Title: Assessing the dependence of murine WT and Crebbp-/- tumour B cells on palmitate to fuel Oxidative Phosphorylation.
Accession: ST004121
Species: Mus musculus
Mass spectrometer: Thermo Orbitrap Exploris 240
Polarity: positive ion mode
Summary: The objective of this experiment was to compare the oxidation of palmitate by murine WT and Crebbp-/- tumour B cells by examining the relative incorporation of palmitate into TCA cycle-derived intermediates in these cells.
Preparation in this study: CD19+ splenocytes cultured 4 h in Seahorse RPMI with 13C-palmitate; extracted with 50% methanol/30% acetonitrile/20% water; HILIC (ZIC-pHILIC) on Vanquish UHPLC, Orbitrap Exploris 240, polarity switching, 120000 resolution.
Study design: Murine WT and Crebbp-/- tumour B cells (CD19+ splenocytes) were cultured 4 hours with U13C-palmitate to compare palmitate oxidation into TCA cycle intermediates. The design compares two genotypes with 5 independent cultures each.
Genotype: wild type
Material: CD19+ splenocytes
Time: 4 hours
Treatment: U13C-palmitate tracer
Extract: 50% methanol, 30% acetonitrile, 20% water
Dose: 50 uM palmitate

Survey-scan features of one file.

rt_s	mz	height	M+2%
6	100.076	5.2e6	-
9	234.077	3.0e6	-
12	100.076	5.0e6	-
13	202.078	1.3e6	-
13	214.091	1.1e6	-
14	234.077	2.9e6	-
14	161.107	2.2e6	-
16	100.076	5.0e6	-
17	234.077	3.1e6	-
17	214.091	1.2e6	-
18	161.107	2.3e6	-
21	100.076	4.8e6	-
23	104.071	2.5e6	-
27	112.087	1.1e6	-
28	175.123	1.2e6	-
32	104.071	2.5e6	-
33	234.077	3.2e6	-
35	161.107	2.4e6	-
37	214.091	1.3e6	-
39	104.071	2.6e6	-
41	234.077	3.2e6	-
42	104.071	2.6e6	-
43	202.078	1.3e6	-
43	214.091	1.3e6	-
45	104.071	2.6e6	-
48	104.071	2.8e6	-
52	100.076	5.0e6	-
54	161.107	2.4e6	-
54	234.077	3.3e6	-
57	214.091	1.3e6	-
58	100.076	4.9e6	-
59	112.087	1.1e6	-
62	100.076	4.4e6	-
62	161.107	2.3e6	-
62	112.087	1.1e6	-
65	234.077	3.3e6	-
65	85.076	1.4e6	-
65	103.087	1.0e6	-
67	194.085	1.3e6	-
70	214.091	2.0e6	-
70	194.085	1.6e6	-
72	812.544	2.8e6	-
72	161.107	2.3e6	-
73	836.544	4.3e6	29
73	788.544	2.7e6	22
74	100.076	5.1e6	-
74	621.311	3.6e6	-
75	654.332	2.7e7	8
75	638.337	1.7e7	7
75	748.528	6.3e6	-
75	724.528	4.8e6	-
75	740.523	3.1e6	-
75	752.560	1.9e6	-
75	72.704	1.4e6	-
75	774.544	1.3e6	-
75	610.184	1.1e6	41
76	637.306	3.1e6	7
76	792.555	2.5e6	-
76	764.523	2.5e6	-
76	766.539	2.4e6	-
76	536.166	1.1e6	-
76	790.538	1.1e6	-
76	776.560	1.1e6	-
76	742.540	1.0e6	-
77	768.555	7.6e6	13
77	806.570	7.2e6	-
77	548.301	3.4e6	10
77	834.602	3.4e6	-
77	750.545	2.0e6	-
77	744.555	2.0e6	-
77	384.772	2.0e6	-
77	256.850	1.8e6	-
77	391.285	1.8e6	-
77	716.523	1.4e6	-
78	782.570	3.6e7	-
78	784.586	1.3e7	-
78	808.586	1.3e7	-
78	794.606	1.0e7	-
78	818.607	2.5e6	-
78	832.586	1.9e6	-
78	86.952	1.7e6	-
78	531.274	1.7e6	-
78	797.621	1.5e6	-
78	741.527	1.4e6	-
78	822.623	1.2e6	-
78	830.570	1.0e6	-
79	742.637	8.2e6	-
79	756.555	3.2e6	-
79	780.555	2.8e6	-
79	792.591	2.8e6	-
79	725.532	1.9e6	-
79	770.607	1.7e6	-
80	810.602	1.6e7	16
80	798.624	8.4e6	24
80	747.610	3.9e6	-
80	766.677	3.6e6	-
80	748.609	3.3e6	-
80	741.640	2.1e6	-
80	835.605	1.7e6	-
80	824.638	1.6e6	-
80	836.617	1.5e6	-
81	758.570	3.8e7	-
81	760.586	2.2e7	13
81	732.554	1.6e7	-
81	786.601	1.4e7	13
81	776.639	8.0e6	10
81	785.590	6.6e6	-
81	734.571	6.0e6	-
81	795.610	4.8e6	-
81	706.539	4.4e6	11
81	774.623	4.3e6	-
81	768.590	4.3e6	-
81	202.078	2.6e6	-
81	764.661	2.6e6	-
81	422.348	2.1e6	-
81	84.286	1.9e6	-
81	730.539	1.8e6	-
81	826.656	1.4e6	-
81	84.510	1.1e6	-
82	744.591	3.5e6	-
82	750.624	2.7e6	8
82	390.322	1.7e6	-
82	450.379	1.7e6	-
82	355.284	1.1e6	-
82	76.286	1.1e6	-
82	387.311	1.1e6	-
83	432.238	8.0e7	4
83	718.576	2.0e6	21
84	281.138	2.0e6	-
84	79.401	1.4e6	-
84	331.284	1.3e6	-
84	415.212	6.1e7	4
84	714.606	2.9e7	11
84	686.574	2.5e7	11
84	746.607	8.4e6	-
84	713.609	6.7e6	-
84	685.578	6.2e6	-
84	703.575	5.0e6	18
84	811.669	1.9e6	-
84	770.501	1.6e6	-
84	76.286	1.2e6	-
84	744.643	1.1e6	-
84	119.085	1.1e6	-
85	100.076	5.0e6	-
85	813.685	1.5e6	18
88	228.196	1.1e6	-
89	524.371	4.6e7	5
89	522.356	3.0e6	-
90	400.342	7.3e6	4
90	100.076	5.0e6	-
90	416.396	1.7e6	-
90	482.361	1.3e6	-
91	496.340	5.9e7	5
91	510.356	3.4e6	6
91	482.324	1.2e6	-
91	518.322	1.1e6	-
92	372.311	2.6e6	-
94	114.091	2.6e6	-
94	300.202	1.3e6	-
94	453.344	1.2e6	-
94	165.112	1.2e6	-
94	343.296	1.1e6	-
94	344.228	1.1e6	-
95	239.139	2.5e6	-
95	239.149	1.2e6	-
96	104.071	8.3e6	-
96	185.097	3.5e6	-
98	171.113	1.5e7	1
98	194.118	3.0e6	-
98	220.118	1.4e6	30
98	186.124	1.0e6	-
99	104.071	9.7e6	-
99	190.107	1.8e6	-
100	194.085	3.1e6	5
100	112.087	2.1e6	-
101	212.095	1.1e8	5
101	234.077	1.3e7	5
102	250.051	1.4e6	-
103	369.352	1.3e6	-
104	95.061	1.3e6	-
105	100.076	4.7e6	-
106	423.183	2.4e6	-
106	656.253	1.1e6	-
107	445.165	3.6e6	11
107	98.071	1.8e6	-
107	315.159	1.4e6	5
107	103.087	1.1e6	-
110	104.071	7.3e6	-
110	192.138	1.1e6	-
115	100.076	4.6e6	-
115	496.340	3.0e6	4
115	185.128	1.7e6	-
121	100.076	4.6e6	-
131	100.076	4.6e6	-
136	100.076	4.8e6	-
145	85.076	1.4e6	-
146	100.076	5.5e6	-
147	161.107	8.9e6	-
147	122.097	3.3e6	-
150	85.076	2.1e6	-
150	98.071	1.1e6	-
151	161.107	1.3e7	-
152	150.128	1.7e6	-
154	100.076	6.3e6	-
154	239.139	1.9e6	-
155	161.107	1.4e7	-
155	147.092	8.4e6	-
155	175.123	5.4e6	-
155	122.097	4.5e6	2
155	108.081	2.3e6	-
155	136.112	2.1e6	-
155	164.143	2.0e6	-
155	400.244	1.5e6	-
156	524.371	3.1e7	5
156	400.342	2.8e6	-
156	202.078	1.5e6	-
156	151.097	1.3e6	-
157	496.340	5.7e7	4
157	118.086	6.7e6	-
157	228.123	3.4e6	-
157	510.356	2.9e6	-
157	96.045	2.8e6	-
157	302.305	2.8e6	-
157	522.356	2.4e6	-
157	482.361	1.8e6	-
157	482.324	1.7e6	-
157	372.311	1.7e6	-
157	262.144	1.2e6	-
157	187.108	1.2e6	-
158	326.378	9.4e6	-
158	104.071	3.7e6	-
158	110.065	1.6e6	-
158	260.186	1.5e6	-
162	100.076	4.8e6	-
162	234.077	2.8e6	-
162	85.076	2.1e6	-
162	103.087	1.2e6	-
162	332.331	1.1e6	-
165	234.077	2.9e6	-
165	112.087	1.4e6	-
166	161.107	2.4e6	-
172	234.077	3.1e6	-
172	104.071	4.0e6	-
172	304.300	2.7e6	3
172	161.107	2.5e6	-
172	214.091	1.6e6	-
172	220.118	1.4e6	-
176	232.154	1.3e6	6
177	234.077	3.0e6	-
177	220.118	1.8e6	-
177	112.087	1.3e6	-
178	100.076	4.6e6	-
178	214.091	1.4e6	-
183	214.091	1.4e6	-
187	268.104	3.0e6	-
187	161.107	2.5e6	-
187	204.123	1.6e6	-
189	100.076	4.7e6	-
196	202.078	1.4e6	-
198	100.076	5.1e6	-
202	104.071	4.1e6	-
202	234.077	2.3e6	-
205	204.123	3.2e6	-
205	161.107	2.5e6	-
209	100.076	5.1e6	-
209	204.123	3.5e6	-
210	85.076	2.6e6	-
210	103.087	1.6e6	-
210	98.071	1.2e6	-
212	161.107	2.5e6	-
212	218.139	1.2e6	-
213	100.076	5.1e6	-
214	204.123	3.6e6	-
215	104.071	4.0e6	-
215	85.076	1.1e6	-
216	234.077	2.2e6	-
217	100.076	5.0e6	-
218	204.123	3.9e6	-
218	234.077	2.1e6	-
220	214.091	1.4e6	-
220	202.078	1.3e6	-
221	104.071	4.1e6	-
224	100.076	4.9e6	-
227	212.095	3.8e7	-
227	100.076	5.4e6	-
227	234.077	2.4e6	-
227	214.091	1.7e6	-
230	161.107	2.6e6	-
234	85.076	1.4e6	-
235	204.123	4.1e6	-
235	234.077	2.1e6	-
237	104.071	4.3e6	-
238	206.130	1.7e6	-
238	202.078	1.4e6	-
240	161.107	2.6e6	-
241	239.106	3.0e6	-
246	85.076	1.2e6	-
247	234.077	2.1e6	-
249	161.107	2.5e6	-
250	204.123	1.0e7	-
252	171.113	4.2e6	-
253	212.095	2.9e7	-
253	85.076	1.5e6	-
253	112.087	1.0e6	-
254	214.091	1.4e6	-
258	204.123	1.6e7	-
258	161.107	2.5e6	-
259	132.102	1.2e6	-
262	204.123	2.1e7	-
262	161.107	2.6e6	-
263	214.091	1.4e6	-
263	112.087	1.1e6	-
266	161.107	2.6e6	-
266	234.077	2.2e6	-
267	104.071	4.7e6	-
267	112.087	1.1e6	-
268	202.078	1.5e6	-
270	100.076	5.3e6	-
271	204.123	4.7e7	-
271	206.130	1.7e7	-
271	118.086	2.6e6	-
275	100.076	5.0e6	-
276	234.077	2.1e6	-
277	214.091	1.4e6	-
277	118.086	6.3e6	-
279	85.076	1.0e6	-
280	132.102	1.2e6	-
281	118.086	6.4e6	-
282	100.076	5.0e6	-
284	100.076	5.0e6	-
287	161.107	2.5e6	-
288	112.087	1.1e6	-
290	234.077	2.0e6	-
293	104.071	4.5e6	-
294	214.091	1.5e6	-
294	85.076	1.3e6	-
294	112.087	1.1e6	-
296	234.077	2.1e6	-
300	248.149	1.2e6	21
303	104.071	4.7e6	-
305	100.076	4.7e6	-
308	100.076	5.0e6	-
308	104.071	5.0e6	-
309	234.077	2.4e6	-
311	214.091	1.7e6	-
312	112.087	1.3e6	-
313	100.076	4.9e6	-
317	104.071	5.2e6	-
318	212.095	3.6e7	-
318	171.113	4.9e6	-
318	234.077	2.5e6	-
319	104.071	5.1e6	-
319	100.076	5.0e6	-
320	161.107	2.0e6	-
323	214.091	1.7e6	-
325	234.077	2.6e6	-
325	202.078	1.4e6	-
326	100.076	4.9e6	-
327	112.087	1.3e6	-
329	194.118	1.0e6	-
330	234.077	2.5e6	-
330	214.091	1.9e6	-
330	194.085	1.0e6	-
332	100.076	4.8e6	-
335	126.137	6.1e6	-
335	112.087	1.4e6	-
336	126.137	7.2e6	-
337	212.095	4.9e7	-
337	234.077	2.7e6	-
337	214.091	2.2e6	-
337	80.131	2.1e6	-
337	423.183	1.9e6	-
340	80.131	4.4e6	-
342	126.137	4.8e7	-
342	161.107	1.8e6	-
344	234.077	2.9e6	-
344	118.086	1.1e6	-
345	171.113	5.9e6	-
345	214.091	3.4e6	-
345	127.140	3.0e6	-
345	194.085	2.5e6	-
345	95.061	1.1e6	-
346	80.131	9.8e6	-
346	161.107	1.7e6	-
347	212.095	7.3e7	-
347	100.076	4.9e6	-
348	126.137	5.2e7	-
348	80.131	1.0e7	-
348	125.130	1.5e6	-
349	85.076	1.7e6	-
350	212.095	7.7e7	-
350	171.113	5.9e6	-
350	126.137	4.5e7	-
353	116.071	4.6e6	-
354	112.087	1.4e6	-
354	85.076	1.4e6	-
354	103.087	1.2e6	-
357	100.076	4.8e6	-
360	104.071	6.2e6	-
360	171.113	5.6e6	-
